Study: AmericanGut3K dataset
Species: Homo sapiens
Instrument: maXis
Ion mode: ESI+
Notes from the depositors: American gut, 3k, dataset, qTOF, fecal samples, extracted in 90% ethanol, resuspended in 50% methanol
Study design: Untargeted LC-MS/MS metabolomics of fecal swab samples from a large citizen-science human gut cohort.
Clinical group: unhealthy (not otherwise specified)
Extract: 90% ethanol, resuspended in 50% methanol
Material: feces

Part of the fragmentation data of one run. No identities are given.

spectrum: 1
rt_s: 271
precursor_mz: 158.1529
peaks:
  - x: 158.1551
    intensity: 100
  - x: 79.0113
    intensity: 8
  - x: 90.9762
    intensity: 6
  - x: 85.0262
    intensity: 6
  - x: 122.9700
    intensity: 5

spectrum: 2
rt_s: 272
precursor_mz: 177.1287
peaks:
  - x: 131.0015
    intensity: 100
  - x: 135.9287
    intensity: 62
  - x: 177.1281
    intensity: 52
  - x: 128.9469
    intensity: 33
  - x: 83.0489
    intensity: 25

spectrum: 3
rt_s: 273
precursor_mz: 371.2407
peaks:
  - x: 371.2419
    intensity: 100
  - x: 369.2256
    intensity: 13
  - x: 336.8513
    intensity: 10
  - x: 133.1002
    intensity: 9
  - x: 209.0621
    intensity: 6
  - x: 91.0505
    intensity: 6
  - x: 350.3826
    intensity: 6
  - x: 159.0071
    intensity: 6
  - x: 177.1290
    intensity: 6
  - x: 353.9514
    intensity: 5
  - x: 260.2583
    intensity: 5
  - x: 319.0609
    intensity: 5
  - x: 155.0647
    intensity: 5
  - x: 207.1955
    intensity: 5

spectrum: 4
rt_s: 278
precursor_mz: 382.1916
peaks:
  - x: 321.1643
    intensity: 100
  - x: 382.1894
    intensity: 63
  - x: 121.0980
    intensity: 40
  - x: 322.1672
    intensity: 39
  - x: 261.1473
    intensity: 27
  - x: 323.1495
    intensity: 26
  - x: 323.1709
    intensity: 26
  - x: 87.0466
    intensity: 25
  - x: 179.1416
    intensity: 23
  - x: 185.0242
    intensity: 23
  - x: 342.0888
    intensity: 18
  - x: 363.1792
    intensity: 17
  - x: 119.0907
    intensity: 15
  - x: 187.1588
    intensity: 15

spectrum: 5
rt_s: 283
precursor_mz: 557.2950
peaks:
  - x: 557.2922
    intensity: 100
  - x: 541.3997
    intensity: 14
  - x: 89.0522
    intensity: 11
  - x: 115.0726
    intensity: 8
  - x: 99.0615
    intensity: 8
  - x: 208.1426
    intensity: 8
  - x: 291.2105
    intensity: 8
  - x: 233.1687
    intensity: 8
  - x: 279.1318
    intensity: 8
  - x: 177.1129
    intensity: 7
  - x: 111.1137
    intensity: 7
  - x: 502.1266
    intensity: 7
  - x: 375.1555
    intensity: 7
  - x: 540.2468
    intensity: 7

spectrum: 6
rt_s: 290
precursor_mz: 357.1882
peaks:
  - x: 357.1900
    intensity: 100
  - x: 355.2319
    intensity: 11
  - x: 349.8726
    intensity: 5
  - x: 159.0563
    intensity: 5
  - x: 355.1925
    intensity: 4
  - x: 283.2083
    intensity: 4
  - x: 211.1356
    intensity: 4
  - x: 120.0960
    intensity: 3
  - x: 177.1279
    intensity: 3
  - x: 115.0477
    intensity: 3
  - x: 338.2021
    intensity: 3
  - x: 340.2334
    intensity: 3
  - x: 274.1859
    intensity: 3
  - x: 319.2101
    intensity: 3

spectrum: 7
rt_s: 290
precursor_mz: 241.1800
peaks:
  - x: 241.1807
    intensity: 100
  - x: 181.1591
    intensity: 35
  - x: 141.1261
    intensity: 12
  - x: 123.1172
    intensity: 12
  - x: 178.1657
    intensity: 11
  - x: 199.1700
    intensity: 7
  - x: 140.0804
    intensity: 7
  - x: 109.0584
    intensity: 7
  - x: 148.1192
    intensity: 6
  - x: 185.0726
    intensity: 6
  - x: 83.0836
    intensity: 6
  - x: 85.0974
    intensity: 5
  - x: 93.0671
    intensity: 5
  - x: 131.0834
    intensity: 4

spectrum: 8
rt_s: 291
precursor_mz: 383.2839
peaks:
  - x: 171.1372
    intensity: 100
  - x: 365.2522
    intensity: 12
  - x: 172.1413
    intensity: 10

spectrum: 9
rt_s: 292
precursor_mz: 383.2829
peaks:
  - x: 171.1375
    intensity: 100
  - x: 172.1371
    intensity: 11
  - x: 365.2537
    intensity: 9

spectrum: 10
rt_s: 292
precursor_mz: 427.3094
peaks:
  - x: 171.1379
    intensity: 100
  - x: 409.2775
    intensity: 14
  - x: 172.1407
    intensity: 10

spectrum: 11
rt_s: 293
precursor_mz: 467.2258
peaks:
  - x: 171.1369
    intensity: 100
  - x: 467.2264
    intensity: 52
  - x: 453.3080
    intensity: 11
  - x: 407.2022
    intensity: 8
  - x: 147.1159
    intensity: 6
  - x: 347.1849
    intensity: 4

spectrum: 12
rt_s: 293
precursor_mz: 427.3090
peaks:
  - x: 171.1376
    intensity: 100
  - x: 172.1420
    intensity: 18
  - x: 409.2776
    intensity: 13
  - x: 410.2808
    intensity: 7
